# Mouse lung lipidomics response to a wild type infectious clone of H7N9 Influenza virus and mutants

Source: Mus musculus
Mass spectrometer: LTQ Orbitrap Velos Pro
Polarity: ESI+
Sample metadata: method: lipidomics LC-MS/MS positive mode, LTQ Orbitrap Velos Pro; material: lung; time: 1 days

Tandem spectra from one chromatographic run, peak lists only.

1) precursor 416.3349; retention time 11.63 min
ProductMz intensity
  398.114        80
  371.154       324
  357.227       999
  353.285       198
  339.242       755
  269.114        72
  255.152       155
  237.250       274
  219.117       147
  144.974       438

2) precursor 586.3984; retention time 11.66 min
ProductMz intensity
  586.401       120
  569.554       713
  568.470       300
  541.555       152
  528.224       126
  526.191       203
  523.466       261
  488.517       107
  487.408       999
  417.257        83

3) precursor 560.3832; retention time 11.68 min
ProductMz intensity
  552.199        66
  543.436       286
  542.414       164
  515.463       999
  497.358        80
  487.362        92
  479.666        70
  459.317       101
  403.235       232
  222.078        60

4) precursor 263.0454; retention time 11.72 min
ProductMz intensity
  245.215       999
  235.196       104
  227.136        82
  221.029        89
  207.120        91
  205.178       114
  189.213        67
  149.167       122
  137.075        88
   95.035        69

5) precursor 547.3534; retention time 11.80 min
ProductMz intensity
  538.973        51
  538.209       221
  530.407       999
  529.369       866
  502.262       468
  501.414        70
  488.320       134
  487.261       314
  475.002        66
  362.313        96

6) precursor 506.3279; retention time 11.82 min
ProductMz intensity
  489.306        95
  433.238       566
  432.235       184
  377.176       999
  376.173       616
  375.171       119
  321.117        72
  320.109       108
  184.072       154
  104.106        67

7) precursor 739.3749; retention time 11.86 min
ProductMz intensity
  722.580       346
  721.453       262
  705.569       196
  680.422       237
  679.497       172
  676.550       162
  641.621       827
  554.561       999
  545.355       432
  531.430       336

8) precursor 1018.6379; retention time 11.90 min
ProductMz intensity
  981.985        20
  933.289        22
  866.562        40
  776.040        37
  533.022       124
  532.270       714
  531.324       999

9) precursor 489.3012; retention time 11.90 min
ProductMz intensity
  433.241        90
  431.227        40
  429.201        26
  377.176       999
  376.173       559
  375.170        95
  374.242        23
  321.113       214
  320.111       194
  319.107        62

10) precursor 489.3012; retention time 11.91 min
ProductMz intensity
  433.967        47
  433.232       999
  432.303       297
  431.313        29
  377.192       108
  376.183        71

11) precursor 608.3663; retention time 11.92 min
ProductMz intensity
  591.446       999
  590.477       792
  548.291       565
  545.653       432
  537.383       269
  510.462       546
  505.871       418
  487.391       320
  423.358       550
  267.291       493

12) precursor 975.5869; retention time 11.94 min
ProductMz intensity
  489.316       509
  488.313       999
  487.335       586
  433.281       217
  432.264       405
  431.258       297
  377.207       178
  376.207       503
  375.178       458
  320.161       110

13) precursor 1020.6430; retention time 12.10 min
ProductMz intensity
 1020.657       999
  962.435       158
  897.710       152
  880.626       342
  835.494       188
  754.626       157
  573.355       325
  533.420       392
  532.467       159
  220.169       215

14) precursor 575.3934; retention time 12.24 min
ProductMz intensity
  517.315        59
  458.234        92
  419.107        33
  390.307        32
  375.157        47
  127.122       999
  121.102        38
  109.101        44
  104.107        37
   95.085        34

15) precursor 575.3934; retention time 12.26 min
ProductMz intensity
  558.336       134
  557.408       571
  533.340       105
  530.515       841
  517.464       999
  488.405       205
  487.316       106
  477.392       132
  390.367       392
  127.042       238

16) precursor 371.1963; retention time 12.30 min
ProductMz intensity
  355.091       291
  353.269        51
  329.011       128
  315.167        64
  259.174        98
  215.073       999
  211.043        55
  165.024        80
  159.020       463
   83.112        64

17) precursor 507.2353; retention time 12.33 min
ProductMz intensity
  457.558       184
  313.273       163
  297.123       999
  291.807       146
  184.071       334
  178.980       160
  155.009       353
  146.981       318
  110.140       161
  104.107       247

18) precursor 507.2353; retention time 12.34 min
ProductMz intensity
  499.189       251
  491.387       291
  490.442       471
  463.265       999
  453.257       269
  445.384       207
  421.351       528
  415.078       201
  384.321       166
  383.355       159

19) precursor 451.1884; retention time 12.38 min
ProductMz intensity
  451.191       281
  419.163       470
  245.021       859
  244.020       704
  243.016       791
  165.030       306
  148.023       226
  147.020       452
  118.013       291
  117.009       999

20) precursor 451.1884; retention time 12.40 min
ProductMz intensity
  419.161       548
  418.168        93
  417.138        39
  244.955       913
  243.968       770
  242.966       999
  164.946        38
  148.926        40
  148.001        47
  146.931       121

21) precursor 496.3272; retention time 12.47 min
ProductMz intensity
  479.286        67
  478.335       999
  477.336       145
  476.325        43
  451.306        59
  185.996        62
  184.987        78
  184.005       175
  104.078        68

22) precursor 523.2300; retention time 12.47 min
ProductMz intensity
  433.151        36
  309.323        32
  187.080        28
  186.172        25
  186.077       127
  185.076       220
  184.072       999
  153.026        92
  124.999        46
  104.106        74

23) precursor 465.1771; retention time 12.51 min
ProductMz intensity
  448.158        30
  447.307        33
  434.179        22
  433.234       999
  409.773        21
  409.160       331
  387.243       674
  377.133        21
  331.176        35

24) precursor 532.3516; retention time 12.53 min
ProductMz intensity
  532.352        49
  487.294       277
  431.232       778
  375.170       999
  319.107        39

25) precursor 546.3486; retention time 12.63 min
ProductMz intensity
  529.368       999
  528.344       907
  527.390        42
  501.390        43
  485.283        91
  441.302        49
  361.241       127
  185.981       127
  184.982       203
  183.993       545

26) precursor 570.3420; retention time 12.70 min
ProductMz intensity
  553.460       133
  552.380       999
  550.473        33
  525.266        37
  512.219        26
  509.266       156
  385.274        34
  186.038        34
  185.004        46
  184.028       124

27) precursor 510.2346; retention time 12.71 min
ProductMz intensity
  465.177       733
  447.168        24
  433.151       999
  409.115       206
  387.191       742
  377.089       220
  369.181        89
  331.129       476
  184.072       122
  104.106        23

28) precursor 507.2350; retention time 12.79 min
ProductMz intensity
  490.563       417
  489.466       292
  488.539       558
  449.229       999
  425.085       322
  419.250       495
  407.413       380
  383.255       559
  301.268       242
  153.970       364

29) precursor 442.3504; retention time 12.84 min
ProductMz intensity
  424.352       233
  397.352       999
  383.400       570
  379.384       256
  271.158       163
  263.257       155
  245.219       206
  239.207       641
  221.258       282
  144.968       279

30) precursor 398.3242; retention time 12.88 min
ProductMz intensity
  380.261        75
  353.224       115
  339.234       999
  283.199       134
  269.117        96
  255.102       130
  241.136        78
  237.184       225
  219.177       102
   85.030       118

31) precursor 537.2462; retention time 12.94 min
ProductMz intensity
  416.034       747
  415.034       242
  345.974       248
  344.974       199
  300.060       999
  299.060       994
  282.050       785
  281.049       769
  167.054       189
  149.044       866

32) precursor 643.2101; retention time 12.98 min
ProductMz intensity
  625.353       916
  599.200       261
  597.573       235
  583.319       212
  582.304       227
  576.638       277
  547.322       477
  513.122       455
  373.133       328
  194.955       999

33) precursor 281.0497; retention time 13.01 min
ProductMz intensity
  264.333        53
  263.255       999
  262.307        56
  245.210       283
  235.281       118
  221.125        34
  197.162        44
  179.199        44
  165.209        33
  105.072        33

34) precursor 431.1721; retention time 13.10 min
ProductMz intensity
  375.105       999
  353.154        73
  343.006        83
  335.143       961
  320.871       216
  318.957       271
  279.030       172
  271.167       348
  241.133       114
  215.044       135

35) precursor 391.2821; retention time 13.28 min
ProductMz intensity
  374.136        38
  373.282        56
  346.245        29
  279.063       937
  261.030       234
  166.903       190
  148.931       999
  113.058       315

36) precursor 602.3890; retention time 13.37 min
ProductMz intensity
  594.103        61
  585.462       153
  584.298       208
  544.906        87
  544.304       999
  543.132        87
  542.341       232
  539.369        76
  504.596        60
  503.446        62

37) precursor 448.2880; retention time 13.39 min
ProductMz intensity
  432.130        50
  403.251       999
  389.295        69
  329.134       104
  305.224        49
  287.279        27
  269.215        53
  245.270        31
  177.092        27
  157.062        41

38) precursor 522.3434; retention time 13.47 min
ProductMz intensity
  505.326        21
  504.346       999
  503.357       625
  502.405        36
  186.050        47
  184.997       101
  183.997       295

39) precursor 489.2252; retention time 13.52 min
ProductMz intensity
  481.367       175
  472.384       168
  471.391       999
  444.425       210
  433.303       699
  431.223       228
  429.383       179
  426.271       171
  401.110       415
  377.312       182

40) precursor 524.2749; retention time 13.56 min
ProductMz intensity
  507.342        25
  506.318       336
  505.392       104
  482.228        55
  481.237       914
  479.276        37
  464.219        59
  463.244       999
  401.312        34
  339.263        56

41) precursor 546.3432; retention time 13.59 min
ProductMz intensity
  546.343       115
  528.333        71
  485.201       557
  186.077       229
  185.076       372
  184.072       999
  167.979       152
  133.085        45
  105.110       149
  104.107       454

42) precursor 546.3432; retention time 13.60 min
ProductMz intensity
  529.414       851
  528.392       999
  527.418       223
  526.501        29
  501.302        58
  485.233       410
  361.279        26
  186.005        33
  185.029        66
  184.034       184

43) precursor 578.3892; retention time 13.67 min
ProductMz intensity
  570.343        68
  561.515       154
  560.516       399
  542.484       107
  533.397       123
  522.774        64
  520.413       999
  518.448        94
  504.489        62
  479.355       319

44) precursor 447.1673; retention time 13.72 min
ProductMz intensity
  431.035       164
  391.064       903
  335.094       999
  289.141        73
  279.062       238
  271.145       193
  258.968       146
  241.063        64
  222.991        93
  215.056       120

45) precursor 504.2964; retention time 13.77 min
ProductMz intensity
  487.292       311
  486.299       999
  485.372        39
  484.313        42
  445.297        30
  444.279        88
  443.278        50
  363.258       278
  362.275        65
  361.265        66

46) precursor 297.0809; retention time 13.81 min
ProductMz intensity
  281.019       633
  280.100        74
  279.239       999
  261.157       144
  255.165        34
  251.278        39
  237.204        56
  233.238        20
  223.183        23
  209.155        27

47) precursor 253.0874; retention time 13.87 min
ProductMz intensity
  235.161       999
  217.179       187
  211.047       524
  207.135       150
  197.175       104
  195.037       509
  193.081        80
  169.122        72
  151.095       127
  123.028        92

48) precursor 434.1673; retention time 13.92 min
ProductMz intensity
  417.257       133
  416.322       289
  415.348       150
  389.114       999
  388.417       245
  378.311       183
  371.223       309
  322.907       290
  321.065       107
  297.150       142

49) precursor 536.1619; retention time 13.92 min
ProductMz intensity
  415.034       190
  359.026       144
  344.974       340
  341.016        84
  299.060       999
  281.050       739
  221.083       119
  184.072       219
  167.054       150
  149.044       673

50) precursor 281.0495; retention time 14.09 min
ProductMz intensity
  264.291       131
  263.225       999
  245.286       197
  239.132        33
  235.159       123
  223.073        62
  221.177        96
  189.210        37
  169.127        51
  151.143        37

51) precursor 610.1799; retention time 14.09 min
ProductMz intensity
  415.035        89
  400.983       114
  355.068       999
  299.060       176
  285.008       309
  281.049       134
  239.094       116
  221.083       288
  184.072       230
  149.044       153

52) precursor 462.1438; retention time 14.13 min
ProductMz intensity
  359.026       695
  341.013       398
  321.733       178
  261.776       189
  157.018       191
  142.878       171
  132.833       162
  123.080       282
  100.112       999
   92.906       166

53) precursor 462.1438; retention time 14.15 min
ProductMz intensity
  445.144       999
  444.514       125
  443.320        31
  417.353        39
  399.215        52

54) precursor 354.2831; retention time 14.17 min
ProductMz intensity
  337.167       417
  336.162       112
  309.249        63
  267.039        48
  175.042       787
  103.056       999

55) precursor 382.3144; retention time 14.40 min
ProductMz intensity
  365.224       270
  364.280       340
  339.093        55
  338.263        36
  337.344       282
  336.660        68
  323.043        41
  322.178       146
  175.044       576
  103.057       999

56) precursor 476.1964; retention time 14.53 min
ProductMz intensity
  459.218       999
  458.444       282
  443.303        57
  431.475        66
  430.727        27
  416.369        27
  413.337        78
  369.243       284
  295.188        80
  221.127        66

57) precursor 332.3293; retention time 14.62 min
ProductMz intensity
  315.175       106
  314.335        43
  290.216       107
  287.162       145
  269.155        36
  214.187       269
  212.189       999
  169.048        26
  119.036       792
   91.090        40

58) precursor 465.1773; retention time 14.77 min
ProductMz intensity
  448.145        29
  447.279        35
  433.170       999
  409.103       199
  387.178       615
  377.100        23
  331.122        39

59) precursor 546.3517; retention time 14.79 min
ProductMz intensity
  529.418       362
  528.393       999
  501.170       739
  500.214        27
  485.234        82
  483.314        35
  459.346        26
  441.242        34
  361.259        61
  184.038       899

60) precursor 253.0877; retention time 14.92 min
ProductMz intensity
  235.139       999
  217.200       196
  210.990       620
  207.195       145
  197.108        41
  194.981       400
  193.091       101
  179.140        44
  169.007        48
  109.126        45

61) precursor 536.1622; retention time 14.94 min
ProductMz intensity
  415.034       388
  359.027       146
  344.974       277
  341.016       103
  299.060       999
  281.050       787
  223.062        96
  221.083       120
  167.054       131
  149.044       589

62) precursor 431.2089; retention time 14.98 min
ProductMz intensity
  431.209       999
  361.024        17
  337.191        38
  225.066        63
  225.043       169
  210.949        18
  208.952        33
  161.072        46
   98.984       105
   95.025        40

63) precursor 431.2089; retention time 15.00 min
ProductMz intensity
  413.178       172
  375.212       171
  343.006       281
  337.205       174
  320.919       619
  318.918       313
  311.349       117
  225.049       999
  208.906        68
  161.024       104

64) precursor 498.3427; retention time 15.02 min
ProductMz intensity
  498.343        89
  480.333        39
  186.077       307
  185.076       395
  184.072       999
  104.106        57

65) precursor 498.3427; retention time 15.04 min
ProductMz intensity
  481.436        49
  480.375       999
  479.574        23
  478.469        50
  453.391        34
  443.142        80
  435.373        41
  186.041       280
  185.023       368
  184.003       745

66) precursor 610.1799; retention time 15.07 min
ProductMz intensity
  415.034        78
  400.982       128
  355.068       999
  299.060       222
  285.008       369
  281.049       160
  239.093       141
  221.083       285
  184.072       138
  149.044       188

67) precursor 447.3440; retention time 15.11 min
ProductMz intensity
  431.055       999
  429.392       127
  392.180        55
  391.122       304
  353.247       105
  335.184        53
  307.246       225
  289.123       545
  141.063       314
   99.134        60

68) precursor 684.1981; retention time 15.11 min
ProductMz intensity
  359.026       999
  355.068       301
  341.016       617
  299.059       213
  285.008       350
  281.050       173
  239.093       185
  225.041       457
  221.083       434
  149.044       455

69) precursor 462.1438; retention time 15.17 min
ProductMz intensity
  434.155       999
  433.151        94
  406.125        55
  378.094       107
  359.026        69
  341.302        41
  341.013        65
  272.206        62
  244.997        88
  100.112       137

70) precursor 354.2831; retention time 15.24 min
ProductMz intensity
  337.287       352
  309.234        31
  308.311        39
  267.009        60
  175.092       806
  103.073       999

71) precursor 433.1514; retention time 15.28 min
ProductMz intensity
  415.424       302
  388.394       106
  377.078       831
  335.246       248
  322.893       622
  320.939       999
  318.911       117
  289.150       143
  225.071       174
  210.906       144

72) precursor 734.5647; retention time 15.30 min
ProductMz intensity
  717.567        46
  716.521       103
  549.466       256
  184.834        51
  183.975       999

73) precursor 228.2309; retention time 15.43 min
ProductMz intensity
  211.225       507
  210.181       999
  193.198       122
  187.077        77
  183.115       215
  169.117        53
  168.124        57
  166.867        77
  126.106        68
  113.137        62

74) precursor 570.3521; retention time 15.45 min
ProductMz intensity
  553.476       258
  552.394       999
  483.255        20
  419.308        25
  385.304        26
  371.257        29
  184.040       183

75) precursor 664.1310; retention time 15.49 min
ProductMz intensity
  647.434       839
  646.400       906
  645.562       509
  621.505       524
  608.509       999
  607.435       985
  606.554       186
  566.442       274
  521.488       203
  479.386       605

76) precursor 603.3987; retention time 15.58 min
ProductMz intensity
  586.504        35
  585.450        89
  545.343       999
  544.449        39
  540.382        27
  519.310        25
  518.350       232
  505.349        42
  319.320        34
  263.218        28

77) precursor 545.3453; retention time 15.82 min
ProductMz intensity
  527.331        80
  486.264       571
  485.261       102
  340.291       397
  339.287        77
  185.076       202
  184.072       999
  146.981       763
  105.110        83
  104.106       469

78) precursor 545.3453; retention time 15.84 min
ProductMz intensity
  545.351        44
  528.305       151
  527.264       541
  500.389        74
  499.492        30
  487.195        78
  486.285       999
  485.280       173
  482.364        43
  184.089        92

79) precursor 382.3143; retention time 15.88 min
ProductMz intensity
  365.347       175
  364.239       519
  340.181        69
  339.149        67
  338.221        74
  337.218       400
  322.170       101
  319.250        70
  175.051       591
  103.065       999

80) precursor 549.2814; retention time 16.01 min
ProductMz intensity
  541.140       125
  531.434       999
  530.533       109
  504.541       140
  493.325       235
  491.341       198
  489.440       238
  488.314       151
  486.436       133
  364.375       118

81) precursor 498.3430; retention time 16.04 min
ProductMz intensity
  480.374       999
  479.381       552
  478.385        39
  186.016        68
  185.015       122
  184.003       287
  105.079        30
  104.066        81

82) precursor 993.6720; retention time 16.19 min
ProductMz intensity
  498.342       375
  497.340       578
  496.336       364
  479.330       106
  478.325        73
  459.246       156
  185.076       181
  184.072       999
  105.110       121
  104.106       800

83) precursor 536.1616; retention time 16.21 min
ProductMz intensity
  415.034       396
  359.027       180
  344.974       266
  341.016       115
  299.060       999
  281.050       839
  223.062       112
  221.083       117
  167.054       126
  149.044       628

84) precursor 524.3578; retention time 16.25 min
ProductMz intensity
  507.418        38
  506.389       619
  505.417       196
  479.336        63
  478.443        33
  461.312        36
  339.278        55
  186.046       102
  185.015       222
  184.027       999

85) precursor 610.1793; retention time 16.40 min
ProductMz intensity
  400.982       284
  355.068       901
  344.975       159
  299.060       438
  285.008       999
  281.050       349
  239.093       251
  221.083       521
  184.072       299
  149.044       475

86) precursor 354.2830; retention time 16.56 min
ProductMz intensity
  337.244       425
  336.219       123
  309.260        48
  267.011        78
  175.055       711
  103.083       999

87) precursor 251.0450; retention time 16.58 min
ProductMz intensity
  233.209       999
  223.153       192
  215.225       110
  209.182       106
  207.052        96
  193.215       112
  175.050       213
  137.058       104
  135.181        90
  116.999       166

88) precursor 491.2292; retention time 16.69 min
ProductMz intensity
  491.228       474
  435.167       999
  417.157        27
  379.104        87
  327.207        25
  271.144       418
  215.082        54
  165.030        45
  128.896        23
  100.112        43

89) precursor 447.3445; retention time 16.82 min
ProductMz intensity
  431.076       999
  430.258       128
  429.294       312
  391.061       108
  384.275       103
  343.065       105
  307.141       368
  289.122       661
  288.332        88
  141.040       518

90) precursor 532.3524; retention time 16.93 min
ProductMz intensity
  515.477        29
  514.412        44
  488.220        31
  487.325       999
  469.335        20
  431.254       224
  391.343       151
  390.399        22
  389.370        23
  375.353        21

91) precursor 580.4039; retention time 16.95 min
ProductMz intensity
  563.577       154
  562.353       477
  535.374       539
  525.317        73
  524.334       564
  523.200        74
  522.411       612
  517.488       158
  482.518       101
  183.976       999

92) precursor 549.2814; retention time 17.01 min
ProductMz intensity
  532.235       121
  531.356       999
  530.383       266
  504.402       226
  493.247       319
  491.157       260
  489.353       237
  435.115       135
  184.978       106
  184.013       544

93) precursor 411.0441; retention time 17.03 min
ProductMz intensity
  369.123        55
  350.301        23
  327.076        92
  217.016       999

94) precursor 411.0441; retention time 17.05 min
ProductMz intensity
  394.273        29
  393.105       169
  369.200        72
  365.361        26
  351.313        58
  350.429        22
  216.956       999

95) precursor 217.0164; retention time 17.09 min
ProductMz intensity
  199.007       999
  176.060       453
  173.159       535
  161.182       130
  158.075       107
  157.032       781
  155.105       441
  147.104        88
  129.000        79
  115.118       117

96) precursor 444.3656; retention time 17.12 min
ProductMz intensity
  444.369       999
  427.377       176
  426.285       167
  399.256       342
  385.307       300
  381.221       267
  373.282       152
  367.236       158
  265.266       176
  145.055       105

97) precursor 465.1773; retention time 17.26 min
ProductMz intensity
  448.148        56
  447.359        65
  433.207        37
  420.277        51
  409.117       349
  387.237        29
  259.719        30
  258.947       999
  212.966       265
  195.035        23

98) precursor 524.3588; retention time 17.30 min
ProductMz intensity
  524.359       181
  506.348        83
  481.230        29
  463.217       447
  186.077       230
  185.076       358
  184.072       999
  167.979       123
  105.110       123
  104.107       443

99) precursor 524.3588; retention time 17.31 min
ProductMz intensity
  506.362       791
  505.386       999
  504.420        38
  463.205       131
  185.993        34
  184.987        98
  184.008       335

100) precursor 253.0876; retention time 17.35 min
ProductMz intensity
  236.106        96
  235.130       999
  225.188        82
  217.197       200
  211.087       619
  207.171        97
  197.130       125
  194.976       336
  193.110       162
  168.978        70

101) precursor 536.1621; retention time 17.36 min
ProductMz intensity
  415.034       175
  359.026       126
  344.974       339
  299.060       999
  281.050       792
  225.042       104
  223.062        98
  221.083       120
  167.054       148
  149.044       691

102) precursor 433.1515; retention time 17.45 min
ProductMz intensity
  415.330        37
  377.105       904
  335.204       999
  322.963        67
  321.030       311
  279.113       254
  271.197       120
  244.995        68
  223.062        60
  215.119        84

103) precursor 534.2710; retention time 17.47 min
ProductMz intensity
  489.049       179
  478.168       348
  433.793        42
  433.135       999

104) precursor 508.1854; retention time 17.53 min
ProductMz intensity
  367.282       999
  355.067       303
  299.060       305
  297.081        82
  281.049       269
  271.199        48
  225.041        50
  223.062       449
  149.044        83
  109.101        49

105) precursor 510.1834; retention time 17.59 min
ProductMz intensity
  492.463       146
  465.076       999
  464.013       108
  447.181       636
  373.140       315
  372.195        62
  371.128        56
  299.075       112
  223.102        75
  184.058       101

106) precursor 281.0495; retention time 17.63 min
ProductMz intensity
  265.074        49
  264.290       178
  263.251       999
  262.298        49
  249.169        51
  245.214       270
  235.280       125
  221.201        61
  123.154        64
  111.130        47

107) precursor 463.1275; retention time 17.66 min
ProductMz intensity
  447.190       999
  446.462       377
  445.429       117
  421.332        52
  419.322       656
  401.252        80
  307.262       116
  289.088        42
  171.085       111
  113.130       182

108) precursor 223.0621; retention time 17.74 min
ProductMz intensity
  208.964        46
  207.039       999
  205.137       138
  177.040       115
  165.199        20
  163.185        27

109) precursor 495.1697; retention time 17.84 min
ProductMz intensity
  289.004       350
  225.033        62
  211.017        90
  209.038       162
  195.023       999
  184.072        89
  165.030       124
  147.020       451
  142.992       430
   99.026        48

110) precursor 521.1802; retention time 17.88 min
ProductMz intensity
  513.416       206
  512.762       573
  504.293       299
  503.365       999
  502.355       763
  476.422       222
  475.440       235
  463.444       225
  461.342       219
  184.061       373

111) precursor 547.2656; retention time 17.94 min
ProductMz intensity
  530.409       533
  529.441       999
  528.437       178
  502.428       131
  491.256        79
  489.399        82
  487.322       105
  449.304        88
  362.332        92
  184.066       110

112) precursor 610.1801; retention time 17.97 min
ProductMz intensity
  418.993        64
  415.034        98
  400.982       115
  355.068       999
  299.060       207
  285.008       322
  281.049       144
  239.093       128
  221.083       293
  149.044       177

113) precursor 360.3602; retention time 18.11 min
ProductMz intensity
  343.231       111
  342.284       118
  325.217        46
  315.160       248
  300.182        39
  297.146       171
  242.293        51
  241.214        63
  240.234       999
  119.023       487

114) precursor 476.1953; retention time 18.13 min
ProductMz intensity
  459.801        44
  459.072       999
  443.226        45
  433.263        82
  431.373        71
  415.358        81
  413.333        68
  369.227       221
  295.119        53
  221.127        87

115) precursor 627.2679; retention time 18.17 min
ProductMz intensity
  609.594        76
  608.795        86
  583.292        40
  569.266        66
  563.501        38
  465.209       329
  442.394        58
  341.318       999
  269.258        40
  195.084        43

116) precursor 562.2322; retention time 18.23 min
ProductMz intensity
  545.457       215
  544.337       999
  526.372       187
  517.396       253
  504.230       227
  502.280       430
  499.391       407
  463.164       171
  461.254       862
  458.249       221

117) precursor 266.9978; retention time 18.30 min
ProductMz intensity
  250.195        67
  249.179       999
  248.255        62
  239.243        80
  231.240       163
  221.209       131
  211.025       189
  209.165        65
  207.122        92
  169.137       115

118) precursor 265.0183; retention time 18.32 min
ProductMz intensity
  247.147       999
  246.227       181
  237.166        78
  229.126        70
  219.053        99
  207.152       110
  205.214       110
  165.171        97
  163.110        80
  125.135        69
